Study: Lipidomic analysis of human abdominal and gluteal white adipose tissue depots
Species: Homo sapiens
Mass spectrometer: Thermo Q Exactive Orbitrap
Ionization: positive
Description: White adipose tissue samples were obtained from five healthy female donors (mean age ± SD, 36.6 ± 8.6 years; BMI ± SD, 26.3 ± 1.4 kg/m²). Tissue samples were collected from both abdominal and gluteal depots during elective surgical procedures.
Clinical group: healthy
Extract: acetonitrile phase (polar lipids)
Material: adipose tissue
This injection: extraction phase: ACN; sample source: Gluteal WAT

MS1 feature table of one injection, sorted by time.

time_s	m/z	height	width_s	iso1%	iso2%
233	482.3620	5.3e5	13	27	-
233	390.3132	2.3e5	11	-	-
233	412.2961	1.6e5	11	-	-
233	294.8791	1.2e5	144	-	-
233	492.3643	5.9e4	77	-	-
233	336.3267	5.2e4	11	-	-
233	356.2790	3.9e4	19	-	-
236	510.3566	1.6e5	16	-	-
236	656.3396	5.8e4	40	-	-
236	536.3888	5.1e4	40	-	-
236	327.2022	4.6e4	32	-	-
236	628.8605	4.3e4	29	-	-
238	418.3173	4.3e5	8	21	-
238	484.4373	2.7e5	8	-	-
238	446.3494	1.0e5	19	-	-
238	338.3424	9.3e4	56	-	-
238	447.8445	4.2e4	24	-	-
241	464.3152	3.5e5	11	-	-
241	483.3437	1.7e5	19	-	-
241	443.3530	1.2e5	16	-	-
241	353.3424	9.0e4	24	-	-
241	356.3532	7.6e4	101	-	-
241	360.3117	6.9e4	37	-	-
241	378.3345	6.0e4	16	-	-
241	418.8811	5.6e4	32	-	-
241	479.2626	3.9e4	21	-	-
244	457.3512	1.3e5	13	-	-
244	435.3705	1.3e5	29	-	-
244	496.4046	8.5e4	13	-	-
244	642.4717	6.0e4	75	-	-
244	255.2325	5.9e4	72	-	-
244	362.7597	5.5e4	30	-	-
246	532.3179	5.7e5	8	-	-
246	537.2732	4.1e5	8	-	-
246	286.2297	2.9e5	11	-	-
246	341.3533	2.3e5	8	-	-
246	369.3847	1.4e5	16	-	-
246	733.5198	1.1e5	27	-	-
246	650.4413	7.4e4	21	-	-
246	401.1761	4.5e4	51	-	-
